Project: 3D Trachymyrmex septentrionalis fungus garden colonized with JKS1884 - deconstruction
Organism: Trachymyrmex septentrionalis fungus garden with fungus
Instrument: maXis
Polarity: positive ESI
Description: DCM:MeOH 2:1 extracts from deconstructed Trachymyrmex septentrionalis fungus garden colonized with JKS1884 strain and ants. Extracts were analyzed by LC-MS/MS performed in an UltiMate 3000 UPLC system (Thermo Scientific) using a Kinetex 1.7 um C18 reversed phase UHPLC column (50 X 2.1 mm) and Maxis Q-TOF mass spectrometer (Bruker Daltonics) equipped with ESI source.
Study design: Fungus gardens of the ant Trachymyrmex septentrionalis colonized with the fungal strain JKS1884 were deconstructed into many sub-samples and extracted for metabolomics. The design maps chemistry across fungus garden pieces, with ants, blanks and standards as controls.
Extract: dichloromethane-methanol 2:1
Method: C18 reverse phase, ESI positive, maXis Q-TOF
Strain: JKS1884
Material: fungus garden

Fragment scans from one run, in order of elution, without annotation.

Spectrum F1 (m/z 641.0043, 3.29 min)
124.000[4.4]|125.988[5.1]|166.164[4.4]|175.036[7.2]|185.025[4.6]|193.111[4.4]
202.154[4.8]|203.100[5.1]|213.126[6.6]|214.133[4.3]|235.075[5.9]|266.980[4.6]
308.936[4.8]|310.991[4.6]|385.115[5.2]|387.179[4.7]|398.938[5.5]|403.909[4.2]
408.173[4.9]|422.166[4.5]|445.109[4.2]|507.304[6.2]|518.004[9.8]|532.172[4.9]
538.009[4.8]|540.004[12.1]|562.017[8.4]|565.255[5.1]|582.025[7.3]|601.910[4.2]
602.025[100.0]|603.030[21.0]|603.364[4.3]|615.152[4.6]|622.015[8.1]|639.301[7.2]

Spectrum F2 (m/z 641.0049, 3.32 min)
117.036[6.1]|135.042[5.4]|176.038[4.8]|209.097[5.1]|213.130[6.3]|231.095[4.5]
277.032[4.6]|284.092[4.5]|303.092[4.7]|317.046[4.3]|336.201[4.0]|337.201[4.5]
338.977[4.7]|340.162[4.2]|349.109[5.8]|351.967[4.5]|354.158[4.4]|363.166[4.6]
377.205[4.9]|378.114[4.5]|391.163[4.8]|393.720[4.5]|398.135[4.5]|403.161[5.2]
440.125[4.0]|454.059[4.3]|476.001[4.2]|495.139[4.4]|498.574[4.9]|501.201[4.9]
538.006[5.0]|582.028[9.7]|602.025[100.0]|603.028[11.8]|604.029[5.4]|641.004[13.1]

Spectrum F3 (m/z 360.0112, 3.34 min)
99.049[6.6]|115.040[30.1]|123.118[25.7]|124.121[8.2]|126.058[7.0]|133.095[5.5]
139.113[7.4]|140.140[15.8]|141.147[5.7]|143.096[6.7]|145.050[15.7]|159.068[29.5]
160.068[6.6]|166.092[5.6]|177.164[5.2]|184.145[8.5]|189.107[6.1]|195.097[5.7]
202.107[74.1]|203.106[11.5]|216.124[100.0]|217.127[12.2]|218.132[5.0]|226.056[5.1]
227.141[10.7]|228.126[6.5]|242.145[5.6]|245.147[7.2]|251.152[5.2]|263.123[6.0]
273.058[5.7]|298.203[11.7]|316.169[5.9]|324.222[5.7]|325.223[8.4]|342.246[7.0]

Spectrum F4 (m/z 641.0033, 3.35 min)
107.084[6.6]|132.084[5.9]|184.088[6.5]|211.064[6.4]|213.167[5.2]|230.081[5.2]
259.096[5.1]|268.155[5.5]|293.116[11.3]|308.127[5.3]|310.195[7.2]|322.180[5.7]
323.985[5.9]|330.005[6.4]|347.088[5.5]|361.980[5.7]|372.967[7.9]|374.138[5.6]
393.215[5.1]|427.171[7.2]|443.070[5.3]|453.109[5.9]|499.067[6.0]|509.192[5.5]
518.015[5.5]|524.943[6.7]|538.006[11.7]|540.013[6.9]|546.234[5.9]|582.023[8.2]
602.020[100.0]|603.027[16.5]|605.172[5.2]|639.265[8.9]|639.323[5.9]|640.998[24.3]

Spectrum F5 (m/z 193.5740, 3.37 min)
107.092[23.5]|135.045[56.3]|136.023[35.8]|136.048[43.7]|148.125[16.6]|173.060[38.5]
173.084[25.6]|182.067[100.0]|191.071[16.6]

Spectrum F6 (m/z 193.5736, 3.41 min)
107.048[30.6]|116.105[32.6]|126.031[34.7]|135.041[100.0]|136.025[31.1]|141.981[30.1]
143.084[29.6]|155.048[36.2]|165.067[31.6]|173.074[29.6]

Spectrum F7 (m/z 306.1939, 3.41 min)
96.082[18.0]|124.078[19.0]|132.101[100.0]|146.120[43.3]|159.853[14.0]|160.110[18.5]
166.119[15.8]|172.039[30.6]|173.121[14.7]|175.124[16.1]|178.120[19.3]|178.160[31.5]
182.100[18.5]|187.131[23.1]|188.134[20.5]|198.103[19.0]|202.105[15.8]|206.154[24.3]
218.154[17.3]|219.163[20.7]|226.086[21.6]|228.141[17.6]|238.088[18.5]|246.128[15.1]
254.115[35.8]|255.125[20.0]|266.117[17.1]|268.136[20.2]|272.134[16.4]|284.126[20.9]
291.110[32.9]|292.119[14.2]|292.176[16.3]

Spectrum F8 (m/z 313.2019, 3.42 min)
96.083[3.9]|100.115[51.9]|101.113[3.5]|119.081[3.2]|146.118[100.0]|147.119[6.0]
160.113[3.8]|172.036[3.1]|173.098[3.1]|173.128[5.5]|178.158[13.0]|180.092[12.8]
188.141[9.5]|190.048[6.4]|198.090[4.1]|200.140[10.4]|206.156[6.5]|224.111[3.4]
226.089[7.3]|228.135[7.0]|238.085[4.1]|244.095[3.4]|254.117[7.3]|255.123[5.2]
265.144[3.0]|278.099[3.8]|291.114[11.0]|297.192[3.0]|305.126[4.0]|309.073[3.3]
309.122[28.5]|310.123[7.0]|311.122[5.4]|311.184[6.6]

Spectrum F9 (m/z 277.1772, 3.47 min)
96.094[2.6]|101.026[3.2]|106.076[2.6]|107.087[3.6]|117.073[2.2]|118.914[2.7]
120.969[2.3]|123.046[2.5]|123.115[2.3]|142.060[2.3]|145.065[2.7]|148.005[2.6]
149.062[2.2]|155.085[2.6]|166.048[17.8]|167.048[2.3]|167.074[2.6]|178.050[27.7]
187.012[2.2]|191.067[4.2]|191.101[2.8]|199.034[2.5]|202.104[4.7]|205.042[2.5]
206.075[2.9]|211.058[2.3]|218.065[2.5]|218.111[2.3]|219.057[2.2]|230.161[2.7]
234.110[26.8]|235.109[2.2]|259.160[2.5]|260.173[2.3]|273.000[2.6]|277.179[100.0]

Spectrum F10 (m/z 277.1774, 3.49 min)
131.089[2.5]|133.065[2.4]|145.052[3.8]|147.053[2.0]|147.083[2.0]|148.036[2.7]
150.060[2.8]|151.043[2.4]|166.052[12.8]|172.008[2.2]|175.108[2.3]|177.050[2.7]
178.049[27.9]|183.135[2.1]|188.074[1.9]|189.071[2.3]|191.083[3.0]|193.099[2.4]
201.048[2.1]|201.076[2.3]|203.947[2.0]|212.085[2.2]|219.056[3.1]|221.041[2.7]
229.068[1.9]|234.112[10.2]|241.120[2.0]|248.898[2.1]|259.162[4.2]|277.177[100.0]

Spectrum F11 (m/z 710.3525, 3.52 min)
178.044[5.5]|213.123[37.5]|216.121[9.2]|219.939[5.4]|220.100[70.7]|221.101[5.5]
248.091[100.0]|249.096[23.0]|339.164[5.4]|340.105[6.6]|347.154[7.4]|357.152[16.7]
363.124[5.2]|367.112[5.6]|373.160[7.0]|376.139[5.2]|383.146[5.3]|385.106[9.5]
385.148[87.7]|386.090[6.4]|386.158[22.8]|390.190[5.6]|407.219[5.7]|450.237[5.7]
470.242[24.8]|498.238[42.5]|499.233[13.1]|500.090[5.3]|503.116[6.8]|533.249[5.6]
618.340[5.5]|622.023[8.3]|622.059[10.9]|649.234[6.8]|667.154[5.8]|710.350[9.9]

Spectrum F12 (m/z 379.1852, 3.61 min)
95.048[1.2]|123.044[1.5]|147.078[1.4]|150.064[1.3]|157.111[1.5]|158.058[1.3]
164.036[2.1]|166.053[13.9]|167.050[1.4]|172.094[1.2]|173.106[1.2]|175.114[1.3]
178.051[19.1]|179.057[1.2]|195.133[1.3]|204.062[2.3]|212.919[1.4]|220.096[100.0]
221.103[6.9]|222.075[2.5]|222.103[1.3]|229.046[1.3]|232.064[3.1]|232.091[2.3]
234.111[36.9]|235.112[2.8]|247.083[1.7]|248.090[1.5]|250.060[1.8]|254.048[1.3]
315.153[1.5]|315.215[1.2]|337.205[2.9]|357.013[1.3]|362.145[1.5]|379.189[1.3]

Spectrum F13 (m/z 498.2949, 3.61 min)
102.093[7.6]|120.076[6.9]|123.081[6.7]|140.067[6.2]|148.109[7.6]|167.039[6.8]
181.085[7.4]|194.092[7.3]|200.095[6.8]|206.155[12.3]|218.144[8.6]|220.099[7.9]
226.092[10.8]|229.080[7.0]|231.104[7.4]|233.140[7.2]|235.062[6.1]|237.087[7.1]
268.016[7.7]|274.095[7.7]|284.038[8.4]|291.089[6.3]|391.065[11.1]|391.189[13.3]
395.193[8.5]|405.213[6.9]|409.213[7.6]|449.160[7.1]|449.244[92.4]|450.247[60.3]
451.242[9.3]|467.256[100.0]|468.258[18.3]|480.143[6.8]|495.263[6.3]|498.297[58.3]

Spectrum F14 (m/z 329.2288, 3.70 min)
100.051[4.9]|109.100[3.5]|121.100[6.5]|123.117[3.1]|145.050[8.8]|145.103[3.8]
147.068[2.8]|157.103[6.1]|169.086[3.2]|172.096[5.3]|191.104[2.6]|202.108[11.4]
203.027[3.0]|203.113[6.4]|213.067[3.2]|217.069[3.3]|225.133[2.7]|243.093[2.7]
245.013[2.9]|261.187[3.2]|263.906[2.6]|265.165[3.0]|266.112[2.6]|267.166[3.1]
270.161[3.7]|283.276[3.0]|285.177[2.5]|306.124[2.6]|307.116[2.9]|311.209[3.6]
313.095[2.8]|313.222[3.1]|329.229[100.0]

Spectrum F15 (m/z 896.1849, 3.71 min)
275.165[11.6]|276.163[5.6]|277.177[100.0]|278.182[13.0]|280.089[1.4]|429.100[1.1]
484.219[2.1]|625.220[1.0]|643.307[1.2]|644.003[6.9]|645.008[1.5]

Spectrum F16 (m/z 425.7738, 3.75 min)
102.090[4.0]|121.070[4.9]|123.117[9.4]|137.129[3.8]|160.085[3.8]|163.037[3.8]
166.053[5.3]|175.127[4.5]|178.046[16.9]|184.130[5.0]|190.969[4.1]|200.036[4.6]
202.107[37.9]|210.076[4.0]|215.105[4.5]|216.145[3.8]|218.047[4.4]|226.943[4.8]
227.146[3.8]|234.113[100.0]|235.114[16.6]|245.152[8.9]|262.030[4.8]|262.107[6.2]
262.225[4.5]|284.190[4.0]|295.120[6.7]|308.085[4.8]|313.209[9.0]|317.141[4.7]
331.217[6.3]|355.089[4.4]|363.050[4.6]|367.056[5.2]|371.801[7.0]|400.012[3.9]

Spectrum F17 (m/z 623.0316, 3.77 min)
269.938[3.5]|287.948[4.6]|289.941[7.9]|290.927[4.6]|291.938[3.4]|329.958[4.7]
331.954[11.5]|333.947[4.1]|351.959[8.3]|353.956[5.6]|373.964[4.3]|393.970[24.1]
395.967[4.0]|413.975[14.0]|415.972[15.3]|455.987[21.4]|457.985[6.3]|475.993[21.7]
477.989[39.4]|478.989[4.2]|494.004[3.8]|540.006[100.0]|541.008[11.6]|558.016[36.1]
559.019[4.4]|623.032[94.5]

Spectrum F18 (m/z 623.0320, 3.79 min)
125.993[3.7]|269.937[4.4]|289.944[6.7]|290.926[3.8]|291.938[4.2]|331.953[10.8]
333.948[3.8]|351.960[7.8]|353.954[4.4]|373.964[3.6]|393.969[20.6]|395.967[3.7]
413.976[13.7]|415.973[12.9]|455.987[17.0]|457.983[6.1]|475.993[22.7]|477.989[35.7]
478.989[4.1]|540.007[95.7]|541.007[10.9]|558.016[31.4]|559.021[4.2]|623.032[100.0]

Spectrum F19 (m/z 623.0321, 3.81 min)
125.992[3.5]|269.938[3.8]|287.947[3.3]|289.945[6.1]|290.927[4.3]|291.939[3.3]
309.952[3.7]|311.949[3.7]|329.957[4.5]|331.954[11.9]|333.949[3.3]|351.961[10.0]
352.942[3.4]|353.954[5.0]|373.964[4.3]|393.970[23.5]|395.964[4.4]|413.977[13.0]
415.973[13.4]|455.988[19.2]|457.983[6.5]|475.995[23.4]|477.988[37.3]|478.989[4.5]
540.006[100.0]|541.006[11.7]|558.016[33.5]|559.021[4.0]|623.033[86.6]

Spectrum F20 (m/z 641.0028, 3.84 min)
106.072[5.8]|213.125[14.7]|217.093[5.1]|220.106[5.2]|228.163[5.1]|246.103[5.9]
274.942[5.4]|341.088[5.7]|343.195[5.5]|401.089[5.0]|434.007[6.4]|442.146[5.1]
448.059[5.0]|454.411[6.9]|465.172[5.7]|505.215[6.1]|533.241[5.5]|538.013[7.3]
540.008[6.6]|540.079[5.1]|563.012[5.1]|577.166[5.1]|581.155[5.3]|582.032[6.7]
601.975[16.8]|602.023[100.0]|603.027[13.9]|622.040[7.7]|637.972[6.8]|641.003[28.7]

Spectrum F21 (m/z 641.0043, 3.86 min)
141.092[5.1]|147.043[6.8]|147.099[5.6]|160.047[5.8]|165.090[5.6]|173.130[5.3]
202.102[5.7]|213.124[4.9]|222.074[6.4]|226.133[5.0]|255.085[5.0]|259.081[5.5]
270.111[5.0]|277.176[7.3]|285.214[5.8]|292.110[5.7]|293.148[6.0]|322.105[5.3]
325.129[6.6]|386.218[4.9]|389.153[7.1]|389.189[8.1]|391.205[7.1]|397.190[5.6]
471.207[5.7]|487.226[5.4]|540.003[7.9]|571.192[5.2]|582.033[7.3]|599.039[7.2]
602.021[100.0]|603.027[9.9]|622.025[10.2]|623.225[5.8]|625.020[5.5]|641.006[9.6]

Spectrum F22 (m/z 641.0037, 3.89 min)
109.101[7.4]|137.093[8.4]|147.042[7.7]|160.177[7.7]|183.028[7.0]|187.062[9.1]
187.133[8.4]|191.108[7.4]|207.957[7.4]|220.098[7.0]|246.127[7.4]|249.107[6.6]
257.126[8.6]|275.155[6.6]|286.178[8.6]|359.908[7.6]|371.954[8.5]|376.191[7.0]
387.145[6.6]|387.188[9.5]|435.234[8.1]|441.045[8.1]|442.058[8.1]|539.995[7.9]
562.014[11.9]|582.011[11.7]|582.053[6.7]|597.295[8.2]|602.023[100.0]|603.015[29.6]
638.219[8.0]

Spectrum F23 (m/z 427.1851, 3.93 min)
95.087[1.5]|106.074[1.3]|116.075[2.3]|122.107[1.3]|131.087[2.1]|161.046[1.4]
165.016[1.8]|166.051[3.9]|171.118[1.9]|178.050[44.5]|179.052[5.3]|185.102[2.0]
185.131[1.7]|192.065[16.8]|193.066[2.0]|194.043[1.3]|202.109[10.3]|207.119[1.7]
219.018[1.7]|220.958[1.4]|222.099[1.4]|234.113[100.0]|235.114[12.0]|236.052[4.4]
236.119[1.6]|245.145[1.3]|264.061[1.8]|266.083[11.9]|267.079[2.2]|268.081[1.4]
278.100[1.3]|325.216[2.2]|351.189[1.4]|369.195[1.4]|399.180[1.5]|407.221[1.4]

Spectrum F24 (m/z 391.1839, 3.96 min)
102.093[2.9]|111.084[2.9]|130.054[2.9]|144.994[2.3]|147.120[4.0]|149.133[2.7]
155.112[2.9]|164.043[2.4]|165.019[4.4]|166.049[4.4]|175.151[2.6]|176.894[2.0]
178.051[41.5]|179.056[6.6]|181.143[2.4]|192.063[17.2]|204.053[2.3]|204.972[2.1]
205.105[2.2]|213.045[2.1]|215.143[2.9]|222.043[9.3]|232.027[2.4]|232.096[12.1]
234.113[100.0]|235.116[9.7]|261.106[2.1]|278.103[4.1]|289.142[2.5]|307.128[3.0]
329.172[2.6]|349.157[2.4]|373.961[2.7]|389.198[3.3]|389.250[15.3]|391.185[2.1]

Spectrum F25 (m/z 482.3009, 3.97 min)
98.098[3.6]|126.091[4.1]|127.095[3.0]|162.125[2.9]|179.168[2.5]|180.171[2.7]
186.053[2.6]|188.127[2.7]|190.159[5.8]|191.161[2.0]|202.158[5.4]|205.122[2.4]
226.086[4.4]|250.128[2.0]|272.134[2.1]|304.141[2.5]|310.151[2.0]|353.226[1.8]
361.208[4.4]|375.206[8.3]|376.231[2.5]|379.197[3.4]|381.213[2.2]|393.214[11.5]
394.222[9.4]|397.199[2.9]|398.216[2.0]|407.186[1.9]|423.269[2.7]|433.147[2.5]
433.247[100.0]|434.249[33.0]|451.257[79.5]|452.260[31.5]|453.265[3.7]|482.302[45.9]

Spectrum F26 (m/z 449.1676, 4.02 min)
106.053[6.9]|120.076[6.0]|123.082[6.1]|123.118[6.7]|124.115[6.0]|133.110[6.0]
136.065[5.8]|137.100[6.0]|144.101[5.3]|145.060[7.6]|151.031[5.4]|154.080[5.5]
159.116[5.2]|166.043[5.3]|171.066[6.4]|173.134[5.3]|202.106[9.5]|216.114[9.6]
227.086[6.0]|227.136[5.2]|245.121[5.4]|248.084[9.0]|268.098[7.1]|274.114[5.7]
277.095[5.7]|281.042[6.2]|301.005[5.7]|313.139[5.3]|334.126[5.3]|334.160[5.3]
336.084[100.0]|337.082[8.9]|345.183[7.4]|358.203[6.7]|413.174[10.9]|449.173[27.7]

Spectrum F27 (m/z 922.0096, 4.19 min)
140.064[5.6]|149.063[5.6]|232.044[5.6]|245.115[7.5]|303.119[97.2]|304.132[8.5]
321.131[15.7]|321.253[7.8]|323.167[6.7]|325.102[7.5]|371.161[5.4]|410.166[5.4]
470.987[5.6]|473.251[6.1]|500.965[6.2]|577.225[5.8]|613.251[5.5]|641.384[5.7]
644.021[47.6]|645.019[6.1]|922.010[100.0]

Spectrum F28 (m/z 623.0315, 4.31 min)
245.938[3.4]|269.937[4.9]|287.948[4.2]|289.942[6.5]|290.928[4.7]|291.939[5.3]
311.948[3.3]|329.957[4.0]|331.954[13.0]|333.949[3.4]|349.964[3.3]|351.961[8.7]
352.944[3.6]|353.954[4.9]|373.963[3.7]|391.975[3.7]|393.969[23.1]|395.965[4.2]
413.977[16.3]|415.971[14.1]|455.987[20.5]|457.981[6.0]|475.994[22.5]|477.989[37.6]
478.986[5.1]|540.006[100.0]|541.008[11.3]|558.017[33.4]|559.021[4.3]|623.032[96.0]

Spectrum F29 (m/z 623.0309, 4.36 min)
287.947[4.3]|289.943[6.8]|290.927[3.7]|291.939[4.0]|329.960[4.3]|331.953[10.7]
351.960[7.7]|353.955[4.8]|393.971[23.1]|395.965[4.1]|413.977[12.1]|415.972[14.0]
455.986[18.4]|457.985[6.0]|475.993[19.9]|477.990[37.1]|478.988[4.0]|540.006[100.0]
541.008[11.2]|558.016[34.0]|559.020[4.3]|623.033[99.5]

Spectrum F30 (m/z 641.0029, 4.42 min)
140.067[6.4]|168.071[9.1]|173.163[7.8]|295.224[8.4]|299.094[8.7]|310.983[8.7]
331.092[6.5]|353.226[7.0]|361.200[7.5]|381.184[7.4]|391.004[6.6]|391.031[9.0]
409.989[7.5]|424.085[6.5]|431.145[6.6]|432.240[6.2]|435.007[7.8]|453.110[6.6]
496.215[7.9]|522.083[6.4]|527.161[8.1]|533.263[6.5]|540.015[8.0]|580.271[6.5]
582.025[13.3]|602.021[100.0]|602.913[10.2]|603.030[23.2]|617.968[8.5]|622.017[12.2]
622.736[11.1]|639.135[7.0]|641.009[8.6]

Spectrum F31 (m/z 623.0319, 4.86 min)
269.938[4.1]|274.932[3.7]|287.948[3.5]|289.944[7.0]|290.926[5.2]|291.939[3.5]
309.951[3.4]|311.947[4.5]|329.959[3.7]|331.954[10.8]|333.951[4.6]|351.959[10.5]
353.955[6.1]|373.965[4.3]|391.976[3.5]|393.970[21.3]|395.969[4.4]|413.977[15.4]
415.972[16.2]|455.986[19.2]|457.981[4.4]|475.993[24.0]|477.988[42.2]|478.989[4.8]
540.006[100.0]|541.009[11.1]|558.016[32.8]|559.019[3.7]|623.032[98.5]

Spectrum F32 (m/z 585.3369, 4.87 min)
102.096[6.4]|115.039[4.2]|123.116[16.1]|149.026[5.8]|159.063[13.0]|176.092[6.4]
184.100[4.8]|187.113[4.4]|213.114[5.0]|216.092[7.2]|216.124[100.0]|217.122[21.5]
229.140[6.1]|235.152[5.3]|242.137[15.2]|249.172[4.3]|265.183[6.3]|291.020[4.5]
298.205[7.3]|305.103[4.8]|312.059[4.6]|313.042[5.2]|324.217[6.4]|337.171[4.6]
360.212[4.5]|371.214[12.4]|372.163[4.3]|372.214[4.3]|402.262[6.0]|413.237[4.5]
455.979[4.5]|471.294[4.5]|491.024[5.2]|501.282[4.4]|583.401[4.8]|585.334[8.9]

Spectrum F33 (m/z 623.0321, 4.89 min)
289.943[7.3]|291.937[4.0]|331.953[13.2]|351.959[9.2]|353.954[5.6]|373.962[4.1]
393.970[24.9]|395.968[4.3]|413.977[13.4]|415.972[15.4]|455.987[19.2]|457.985[6.5]
475.993[21.6]|477.990[37.1]|478.990[5.4]|540.006[100.0]|541.008[13.0]|558.017[35.3]
559.020[4.6]|623.032[95.7]

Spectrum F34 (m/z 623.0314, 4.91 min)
289.943[6.1]|291.938[3.9]|329.954[3.9]|331.953[11.9]|333.948[3.5]|351.959[6.1]
352.943[3.7]|373.966[4.4]|393.971[18.5]|395.967[4.3]|413.975[13.3]|415.974[12.7]
455.988[18.0]|457.984[7.3]|475.992[17.3]|477.989[38.0]|478.986[5.9]|540.005[98.2]
541.009[9.6]|558.015[35.6]|623.032[100.0]

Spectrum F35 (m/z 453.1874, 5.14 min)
135.084[5.7]|148.121[6.5]|161.125[6.0]|171.137[5.4]|176.005[4.4]|185.010[6.0]
188.077[5.1]|233.068[4.3]|244.112[5.4]|247.085[5.3]|247.130[5.7]|275.087[4.8]
275.110[4.6]|285.098[4.7]|296.214[4.8]|299.141[4.5]|301.119[4.4]|304.169[5.5]
305.119[6.9]|318.144[4.6]|319.080[5.3]|319.109[5.9]|327.190[5.2]|341.051[4.9]
350.102[4.7]|355.185[6.7]|362.269[4.7]|368.188[9.8]|453.187[100.0]

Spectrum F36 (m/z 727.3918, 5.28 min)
147.001[5.3]|189.044[8.0]|199.066[9.2]|203.063[9.1]|205.042[8.0]|211.064[20.4]
217.074[20.2]|219.058[5.3]|219.082[4.9]|221.071[7.3]|227.058[9.9]|229.074[37.3]
231.093[16.5]|233.069[15.3]|237.077[10.6]|241.074[10.3]|243.096[4.9]|247.085[100.0]
248.090[5.6]|251.077[6.2]|253.074[13.5]|255.089[20.4]|257.069[10.1]|257.105[11.6]
259.086[21.5]|265.070[5.2]|271.085[19.2]|273.102[28.1]|275.083[7.2]|283.087[21.1]
289.094[8.1]|301.093[9.7]|349.162[5.0]|365.160[6.8]|367.178[8.3]|383.183[5.1]

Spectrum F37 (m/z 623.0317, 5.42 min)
269.936[3.5]|287.947[3.5]|289.944[6.4]|290.928[4.0]|291.938[4.3]|331.953[9.6]
349.964[3.8]|351.961[8.0]|353.955[4.1]|393.970[21.0]|395.967[3.5]|413.977[12.8]
415.973[13.1]|455.988[18.3]|457.982[5.4]|475.992[21.5]|477.989[38.6]|478.985[3.9]
540.006[95.2]|541.009[11.3]|558.016[33.0]|623.032[100.0]

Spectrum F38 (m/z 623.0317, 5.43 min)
125.993[4.1]|269.937[4.4]|287.948[4.3]|289.944[7.0]|290.929[4.1]|291.940[3.9]
311.947[3.5]|329.958[4.2]|331.953[11.3]|333.949[3.4]|349.963[3.5]|351.959[8.8]
352.943[3.4]|353.954[5.2]|373.964[4.1]|393.970[22.8]|395.969[4.4]|413.976[14.4]
415.973[15.0]|455.988[19.3]|457.983[6.7]|475.992[21.6]|477.990[38.7]|478.987[4.9]
540.006[100.0]|541.009[11.4]|558.017[32.1]|559.020[3.6]|623.033[93.8]

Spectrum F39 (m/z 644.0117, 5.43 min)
118.003[2.9]|133.103[2.0]|145.104[1.9]|147.079[1.9]|159.081[2.4]|187.071[1.8]
189.131[2.0]|195.102[2.5]|206.156[2.1]|245.074[1.9]|269.053[2.2]|271.114[2.3]
278.104[1.8]|278.210[2.0]|286.180[2.7]|288.990[2.3]|311.115[1.9]|321.128[1.9]
331.188[100.0]|332.188[16.8]|333.189[2.4]|335.129[2.1]|335.222[12.2]|337.081[2.2]
353.183[2.2]|354.228[3.2]|365.184[2.3]|377.102[1.9]|385.170[2.0]|386.054[2.4]
409.199[2.2]|437.199[5.9]|539.999[2.1]|602.004[2.8]|602.038[3.8]|644.014[7.7]

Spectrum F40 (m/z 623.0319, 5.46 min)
269.935[3.8]|287.946[3.7]|289.944[10.3]|290.927[5.3]|291.941[4.1]|311.945[5.1]
329.959[3.8]|331.954[9.6]|333.948[3.8]|351.961[7.9]|353.959[4.4]|373.963[4.8]
393.968[21.5]|395.965[4.1]|413.977[15.7]|415.971[12.4]|416.960[3.7]|455.987[22.7]
457.982[6.0]|475.995[22.0]|477.989[38.6]|478.987[6.0]|540.006[98.6]|541.007[12.9]
558.017[33.7]|623.032[100.0]
